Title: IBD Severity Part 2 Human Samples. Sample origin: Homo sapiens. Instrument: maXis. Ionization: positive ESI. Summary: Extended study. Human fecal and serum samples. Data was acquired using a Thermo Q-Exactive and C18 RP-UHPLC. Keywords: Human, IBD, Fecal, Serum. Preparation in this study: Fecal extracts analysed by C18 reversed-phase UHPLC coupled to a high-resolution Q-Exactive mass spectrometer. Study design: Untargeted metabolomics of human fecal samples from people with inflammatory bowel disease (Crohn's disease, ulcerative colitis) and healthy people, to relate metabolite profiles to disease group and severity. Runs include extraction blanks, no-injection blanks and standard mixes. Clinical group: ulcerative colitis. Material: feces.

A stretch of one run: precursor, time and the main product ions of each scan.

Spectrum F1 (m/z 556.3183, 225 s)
mz:553.321 int:100, mz:554.322 int:57, mz:133.086 int:37, mz:89.061 int:35, mz:349.184 int:28, mz:217.103 int:23, mz:393.212 int:22, mz:261.132 int:17, mz:437.235 int:16, mz:305.158 int:16, mz:173.080 int:16, mz:481.270 int:12, mz:177.113 int:12, mz:459.220 int:11, mz:243.122 int:11, mz:438.238 int:10, mz:155.070 int:8, mz:201.120 int:8, mz:287.141 int:8, mz:111.046 int:7, mz:350.186 int:7, mz:159.092 int:7, mz:283.172 int:7, mz:482.278 int:7, mz:120.081 int:6, mz:129.050 int:6, mz:129.102 int:6, mz:537.193 int:6

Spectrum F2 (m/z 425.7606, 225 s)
mz:133.083 int:100, mz:89.060 int:66, mz:221.138 int:61, mz:86.096 int:60, mz:262.127 int:54, mz:368.150 int:42, mz:180.102 int:39, mz:188.105 int:38, mz:217.130 int:36, mz:144.075 int:34, mz:233.064 int:33, mz:278.100 int:32, mz:218.095 int:29, mz:403.715 int:29, mz:301.138 int:26, mz:229.121 int:24, mz:217.106 int:24, mz:374.196 int:24, mz:301.727 int:23, mz:423.117 int:23, mz:300.088 int:23, mz:120.078 int:22, mz:360.652 int:22, mz:177.111 int:22, mz:254.093 int:22, mz:325.153 int:21, mz:421.172 int:21, mz:110.070 int:21

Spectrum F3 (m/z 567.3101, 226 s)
mz:564.290 int:100, mz:564.791 int:59, mz:133.085 int:37, mz:565.288 int:24, mz:89.059 int:21, mz:177.111 int:15, mz:155.070 int:10, mz:199.096 int:10, mz:393.212 int:9, mz:134.089 int:8, mz:120.081 int:7, mz:180.101 int:7, mz:565.796 int:6, mz:86.097 int:6, mz:136.076 int:6, mz:87.042 int:6, mz:437.238 int:6, mz:229.154 int:5, mz:327.199 int:5, mz:565.194 int:5, mz:305.160 int:5, mz:261.135 int:4, mz:331.173 int:4, mz:173.076 int:4, mz:565.354 int:4

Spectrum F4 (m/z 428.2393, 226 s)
mz:425.218 int:100, mz:425.725 int:70, mz:89.060 int:53, mz:133.084 int:43, mz:301.130 int:43, mz:426.230 int:41, mz:304.096 int:31, mz:389.197 int:30, mz:303.165 int:30, mz:426.725 int:29, mz:263.109 int:26, mz:363.127 int:26, mz:120.081 int:25, mz:361.115 int:25, mz:243.042 int:24, mz:176.114 int:23, mz:403.214 int:23, mz:177.113 int:22, mz:217.115 int:21, mz:303.138 int:21, mz:175.077 int:20, mz:166.086 int:20, mz:206.086 int:20, mz:305.136 int:20, mz:333.178 int:20, mz:124.073 int:19, mz:375.399 int:18

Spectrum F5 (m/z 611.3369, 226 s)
mz:608.317 int:100, mz:609.322 int:54, mz:608.816 int:52, mz:305.157 int:13, mz:343.167 int:9, mz:133.085 int:7, mz:609.816 int:6, mz:261.132 int:6, mz:243.127 int:5, mz:591.324 int:5, mz:301.130 int:4, mz:469.254 int:4, mz:303.179 int:4, mz:609.227 int:4, mz:263.135 int:4, mz:364.187 int:4, mz:358.168 int:4, mz:481.274 int:4, mz:351.121 int:4, mz:512.201 int:4, mz:267.131 int:4, mz:490.585 int:4, mz:589.312 int:4, mz:344.169 int:4, mz:288.152 int:4, mz:329.223 int:4, mz:437.165 int:4, mz:604.247 int:4

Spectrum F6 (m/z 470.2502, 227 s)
mz:346.115 int:100, mz:347.172 int:57, mz:467.731 int:57, mz:467.234 int:54, mz:468.235 int:38, mz:120.080 int:34, mz:182.092 int:25, mz:320.133 int:24, mz:345.184 int:23, mz:180.101 int:20, mz:313.151 int:19, mz:86.096 int:19, mz:347.116 int:18, mz:468.293 int:18, mz:89.060 int:17, mz:302.146 int:15, mz:454.306 int:15, mz:437.230 int:15, mz:435.242 int:15, mz:344.168 int:14, mz:377.215 int:14, mz:286.166 int:13, mz:456.157 int:13, mz:304.140 int:13, mz:370.183 int:13, mz:402.150 int:13, mz:136.076 int:12, mz:217.114 int:12

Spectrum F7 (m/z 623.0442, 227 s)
mz:540.005 int:100, mz:477.989 int:37, mz:589.312 int:33, mz:558.018 int:29, mz:393.971 int:19, mz:475.998 int:19, mz:589.811 int:16, mz:590.317 int:13, mz:415.973 int:11, mz:541.010 int:10, mz:331.955 int:10, mz:413.980 int:10, mz:455.987 int:10, mz:353.955 int:8, mz:351.960 int:8, mz:597.797 int:7, mz:597.293 int:7, mz:478.968 int:5

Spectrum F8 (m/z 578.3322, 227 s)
mz:89.060 int:100, mz:133.086 int:85, mz:305.157 int:47, mz:261.130 int:39, mz:177.114 int:35, mz:393.210 int:34, mz:243.123 int:34, mz:437.231 int:30, mz:349.181 int:30, mz:217.105 int:29, mz:173.080 int:23, mz:481.264 int:22, mz:199.097 int:19, mz:438.238 int:19, mz:87.045 int:17, mz:521.259 int:16, mz:129.053 int:14, mz:155.071 int:13, mz:371.170 int:12, mz:230.112 int:11, mz:433.194 int:10, mz:229.156 int:10, mz:525.292 int:10, mz:565.288 int:10, mz:334.181 int:10, mz:137.061 int:9, mz:505.256 int:9, mz:389.179 int:9

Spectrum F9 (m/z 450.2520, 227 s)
mz:447.236 int:100, mz:447.738 int:57, mz:448.232 int:31, mz:89.060 int:20, mz:133.086 int:20, mz:144.077 int:17, mz:177.112 int:14, mz:425.223 int:12, mz:448.738 int:11, mz:166.090 int:11

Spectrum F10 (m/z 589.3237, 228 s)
mz:586.303 int:100, mz:586.805 int:57, mz:587.305 int:21, mz:133.086 int:18, mz:177.112 int:9, mz:89.060 int:9, mz:587.808 int:7, mz:243.122 int:7, mz:305.154 int:6, mz:199.098 int:4, mz:217.108 int:4, mz:331.175 int:3, mz:120.079 int:3

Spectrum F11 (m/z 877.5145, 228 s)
mz:385.241 int:100, mz:399.225 int:44, mz:498.300 int:42, mz:873.482 int:37, mz:874.462 int:36, mz:874.548 int:34, mz:751.425 int:30, mz:133.085 int:25, mz:459.121 int:25, mz:177.113 int:24, mz:601.183 int:24, mz:254.150 int:24, mz:302.153 int:23, mz:221.152 int:22, mz:330.030 int:21, mz:180.109 int:21, mz:597.183 int:21, mz:714.293 int:21, mz:481.293 int:20

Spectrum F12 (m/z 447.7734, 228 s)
mz:133.086 int:100, mz:177.109 int:46, mz:166.089 int:28, mz:425.228 int:28, mz:327.151 int:26, mz:144.076 int:26, mz:89.059 int:25, mz:188.101 int:24, mz:314.130 int:18, mz:277.093 int:16, mz:217.119 int:15, mz:446.222 int:15, mz:180.098 int:13, mz:337.676 int:13, mz:122.063 int:13, mz:399.172 int:13, mz:428.247 int:12, mz:426.191 int:12, mz:127.084 int:12, mz:221.138 int:12, mz:308.110 int:12, mz:445.213 int:12, mz:284.192 int:12, mz:301.154 int:11, mz:165.058 int:11, mz:404.138 int:11, mz:446.181 int:11

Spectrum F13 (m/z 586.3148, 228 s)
mz:133.086 int:100, mz:89.059 int:84, mz:177.110 int:54, mz:305.157 int:42, mz:437.240 int:31, mz:393.211 int:29, mz:195.124 int:25, mz:481.261 int:24, mz:175.096 int:23, mz:287.147 int:22, mz:584.288 int:17, mz:349.179 int:16, mz:583.376 int:14, mz:578.812 int:14, mz:215.140 int:14, mz:173.088 int:13, mz:578.324 int:13, mz:342.207 int:13, mz:525.290 int:13, mz:261.135 int:13, mz:322.238 int:12, mz:468.762 int:12, mz:460.225 int:11, mz:341.227 int:11, mz:181.086 int:10, mz:217.108 int:10, mz:243.124 int:10, mz:303.163 int:10

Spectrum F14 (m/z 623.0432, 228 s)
mz:540.007 int:100, mz:477.993 int:32, mz:558.016 int:30, mz:589.815 int:30, mz:393.971 int:29, mz:589.309 int:23, mz:455.987 int:15, mz:415.974 int:12, mz:541.009 int:12, mz:475.993 int:12, mz:597.297 int:11, mz:413.979 int:10, mz:349.182 int:8, mz:331.952 int:8, mz:590.312 int:8, mz:393.208 int:7, mz:351.961 int:7, mz:457.984 int:7, mz:120.081 int:6, mz:133.086 int:6, mz:437.237 int:6, mz:289.944 int:5, mz:89.060 int:5, mz:597.808 int:5, mz:261.133 int:5, mz:353.950 int:5

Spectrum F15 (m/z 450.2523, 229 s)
mz:447.235 int:100, mz:447.739 int:45, mz:144.078 int:36, mz:89.060 int:31, mz:133.086 int:26, mz:448.237 int:20, mz:180.102 int:18, mz:177.114 int:15, mz:448.729 int:14, mz:287.147 int:13, mz:327.158 int:12, mz:159.091 int:12, mz:425.217 int:11, mz:178.118 int:10, mz:335.140 int:9, mz:323.151 int:9, mz:188.107 int:9, mz:308.113 int:8, mz:354.188 int:8, mz:328.669 int:7, mz:369.651 int:7, mz:221.041 int:7, mz:201.124 int:7, mz:262.131 int:7, mz:311.158 int:6, mz:328.107 int:6, mz:388.689 int:6, mz:156.076 int:6

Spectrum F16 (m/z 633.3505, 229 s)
mz:343.166 int:100, mz:630.331 int:56, mz:630.833 int:42, mz:631.332 int:21, mz:344.167 int:16, mz:510.221 int:16, mz:467.239 int:15, mz:511.229 int:15, mz:133.087 int:12, mz:89.060 int:6, mz:437.236 int:6, mz:349.184 int:6, mz:305.164 int:5, mz:466.236 int:4, mz:177.111 int:4, mz:631.831 int:4, mz:243.125 int:4, mz:411.253 int:3, mz:622.351 int:3, mz:617.773 int:3, mz:345.172 int:3, mz:609.176 int:3, mz:393.210 int:3, mz:86.097 int:3, mz:109.064 int:3, mz:239.148 int:3, mz:296.149 int:2, mz:469.244 int:2

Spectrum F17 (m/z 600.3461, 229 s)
mz:597.348 int:100, mz:133.085 int:34, mz:598.350 int:32, mz:89.060 int:22, mz:261.131 int:19, mz:349.185 int:15, mz:217.105 int:15, mz:437.236 int:15, mz:305.158 int:12, mz:393.212 int:10, mz:155.071 int:8, mz:177.111 int:8, mz:331.175 int:7, mz:481.261 int:7, mz:99.042 int:6, mz:287.150 int:6, mz:525.279 int:6, mz:567.291 int:6, mz:120.082 int:6, mz:371.194 int:6, mz:87.045 int:5, mz:199.096 int:5, mz:243.126 int:5, mz:433.210 int:5, mz:371.173 int:4, mz:173.079 int:4, mz:111.045 int:4, mz:303.170 int:4

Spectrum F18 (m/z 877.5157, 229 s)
mz:385.246 int:100, mz:875.352 int:52, mz:180.098 int:51, mz:313.187 int:48, mz:875.303 int:46, mz:229.157 int:44, mz:357.096 int:41, mz:485.281 int:41, mz:277.155 int:39, mz:386.243 int:39, mz:560.315 int:39, mz:873.420 int:39, mz:737.822 int:39, mz:727.001 int:38, mz:609.301 int:37, mz:580.288 int:36

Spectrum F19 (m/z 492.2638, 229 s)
mz:489.244 int:100, mz:229.158 int:98, mz:490.238 int:58, mz:206.082 int:45, mz:137.058 int:42, mz:489.748 int:41, mz:166.084 int:39, mz:120.082 int:37, mz:89.060 int:35, mz:180.101 int:32, mz:409.140 int:31, mz:111.043 int:29, mz:173.131 int:29, mz:263.143 int:27, mz:290.046 int:27, mz:348.133 int:26, mz:477.213 int:26, mz:124.075 int:26, mz:200.148 int:25, mz:412.324 int:23, mz:233.165 int:22, mz:261.142 int:22, mz:326.173 int:22, mz:110.077 int:21, mz:490.320 int:21, mz:453.117 int:21, mz:377.152 int:20, mz:253.056 int:20

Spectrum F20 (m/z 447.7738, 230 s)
mz:133.086 int:100, mz:89.059 int:61, mz:120.081 int:35, mz:290.103 int:32, mz:177.110 int:30, mz:180.102 int:29, mz:124.080 int:27, mz:102.068 int:27, mz:166.089 int:26, mz:425.234 int:23, mz:383.119 int:22, mz:445.193 int:19, mz:320.111 int:19, mz:324.152 int:16, mz:324.116 int:15, mz:278.147 int:15, mz:73.030 int:14, mz:365.102 int:14, mz:80.054 int:14, mz:87.045 int:13, mz:191.093 int:12, mz:215.139 int:12, mz:409.139 int:12, mz:277.093 int:11, mz:279.165 int:11, mz:368.104 int:11, mz:303.139 int:11, mz:207.131 int:11

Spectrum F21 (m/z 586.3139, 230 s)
mz:133.086 int:100, mz:177.111 int:47, mz:89.060 int:45, mz:87.045 int:23, mz:239.148 int:18, mz:229.155 int:14, mz:331.173 int:14, mz:375.201 int:14, mz:151.096 int:14, mz:195.122 int:14, mz:341.140 int:12, mz:283.170 int:12, mz:201.111 int:12, mz:243.124 int:10, mz:245.140 int:10, mz:113.059 int:10, mz:419.229 int:10, mz:155.071 int:9, mz:371.226 int:9, mz:215.136 int:9, mz:263.141 int:9, mz:287.151 int:9, mz:134.092 int:8, mz:292.127 int:8, mz:221.144 int:7, mz:280.131 int:7, mz:261.133 int:7, mz:137.059 int:7

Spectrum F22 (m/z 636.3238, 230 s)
mz:343.165 int:100, mz:633.338 int:70, mz:633.840 int:47, mz:344.171 int:32, mz:634.341 int:18, mz:510.222 int:8, mz:511.229 int:8, mz:467.240 int:5, mz:512.233 int:5, mz:466.231 int:5, mz:89.060 int:3, mz:469.258 int:3, mz:345.171 int:2, mz:133.085 int:2, mz:177.111 int:2, mz:86.097 int:2

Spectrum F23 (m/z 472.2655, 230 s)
mz:469.247 int:100, mz:469.750 int:53, mz:470.245 int:33, mz:89.060 int:26, mz:166.088 int:22, mz:133.086 int:20, mz:144.078 int:18, mz:345.175 int:18, mz:344.171 int:10, mz:470.747 int:10, mz:177.112 int:8

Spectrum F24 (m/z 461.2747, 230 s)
mz:133.086 int:100, mz:89.060 int:60, mz:144.076 int:59, mz:177.111 int:49, mz:166.089 int:30, mz:221.140 int:18, mz:188.103 int:14, mz:124.080 int:9, mz:86.097 int:9, mz:265.165 int:8, mz:279.166 int:8, mz:122.063 int:7, mz:175.098 int:7, mz:134.089 int:7, mz:419.224 int:5, mz:131.069 int:5, mz:90.062 int:5, mz:80.053 int:5, mz:185.129 int:5, mz:155.098 int:5, mz:235.105 int:4, mz:338.165 int:4, mz:375.191 int:4, mz:87.045 int:4, mz:207.110 int:4, mz:243.115 int:4, mz:210.118 int:4, mz:393.219 int:3

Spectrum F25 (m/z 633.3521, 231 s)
mz:630.328 int:100, mz:630.828 int:63, mz:343.167 int:60, mz:133.085 int:53, mz:177.111 int:35, mz:89.059 int:31, mz:631.333 int:29, mz:344.170 int:26, mz:511.231 int:17, mz:469.258 int:14, mz:283.173 int:13, mz:375.205 int:12, mz:510.214 int:12, mz:631.850 int:10, mz:195.122 int:10, mz:327.201 int:10, mz:331.171 int:10, mz:239.150 int:9, mz:622.341 int:9, mz:631.225 int:8, mz:175.097 int:8, mz:287.147 int:8, mz:622.846 int:7, mz:468.250 int:7, mz:199.098 int:7, mz:512.225 int:7, mz:131.070 int:6, mz:305.155 int:6

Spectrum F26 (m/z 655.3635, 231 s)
mz:652.340 int:100, mz:652.843 int:61, mz:653.342 int:32, mz:653.843 int:21, mz:133.086 int:17, mz:305.160 int:11, mz:217.105 int:10, mz:89.060 int:7, mz:653.292 int:7, mz:303.172 int:6, mz:525.283 int:6, mz:349.191 int:6, mz:653.254 int:6, mz:393.208 int:6, mz:644.357 int:6, mz:589.321 int:5, mz:437.229 int:5, mz:261.130 int:5, mz:144.075 int:5, mz:481.258 int:5, mz:644.881 int:5, mz:177.114 int:5, mz:438.241 int:4, mz:185.168 int:4, mz:375.220 int:4, mz:229.152 int:4, mz:433.198 int:4, mz:639.229 int:4

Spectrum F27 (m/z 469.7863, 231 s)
mz:344.172 int:100, mz:468.249 int:60, mz:345.176 int:27, mz:343.167 int:20, mz:89.059 int:20, mz:133.087 int:16, mz:166.089 int:14, mz:144.078 int:13, mz:177.111 int:8, mz:221.137 int:5, mz:218.097 int:5, mz:347.167 int:5, mz:188.101 int:5, mz:447.237 int:4, mz:467.236 int:4, mz:210.115 int:4, mz:314.161 int:3, mz:284.136 int:3, mz:156.076 int:3, mz:320.145 int:3, mz:265.164 int:3, mz:199.090 int:3, mz:467.189 int:3, mz:153.081 int:3

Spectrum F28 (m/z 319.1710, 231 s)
mz:148.076 int:100, mz:166.086 int:39, mz:194.082 int:17, mz:134.060 int:16, mz:135.068 int:14, mz:176.072 int:13, mz:106.065 int:13, mz:233.071 int:12, mz:125.082 int:9, mz:136.075 int:9, mz:195.085 int:9, mz:251.080 int:8, mz:108.082 int:8, mz:145.016 int:8, mz:96.046 int:7, mz:95.047 int:7, mz:103.055 int:6, mz:271.141 int:6, mz:173.111 int:6, mz:189.050 int:5, mz:122.059 int:5, mz:100.990 int:5, mz:167.090 int:5, mz:149.078 int:5, mz:138.092 int:5, mz:259.146 int:5, mz:138.056 int:5, mz:214.086 int:5

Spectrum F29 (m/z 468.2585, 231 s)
mz:344.173 int:100, mz:345.176 int:28, mz:343.166 int:19, mz:285.159 int:13, mz:89.059 int:12, mz:271.143 int:9, mz:133.086 int:8, mz:240.109 int:6, mz:110.071 int:5, mz:177.111 int:5, mz:346.179 int:5, mz:156.075 int:5, mz:251.078 int:4, mz:218.099 int:4, mz:447.735 int:4, mz:447.230 int:4, mz:283.144 int:4, mz:262.123 int:4, mz:196.084 int:3, mz:313.151 int:3, mz:120.083 int:3, mz:277.096 int:3, mz:270.136 int:3, mz:207.054 int:3, mz:286.165 int:3, mz:328.124 int:3, mz:303.119 int:3, mz:448.229 int:3

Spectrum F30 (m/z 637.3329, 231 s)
mz:633.838 int:100, mz:344.172 int:71, mz:343.164 int:61, mz:634.344 int:57, mz:634.842 int:21, mz:345.175 int:18, mz:469.258 int:18, mz:635.330 int:10, mz:633.340 int:8, mz:512.240 int:8, mz:470.262 int:6, mz:227.180 int:5, mz:89.060 int:4, mz:511.233 int:4, mz:86.097 int:3, mz:619.309 int:3, mz:133.086 int:3, mz:346.181 int:2, mz:513.245 int:2, mz:510.222 int:2, mz:466.233 int:2
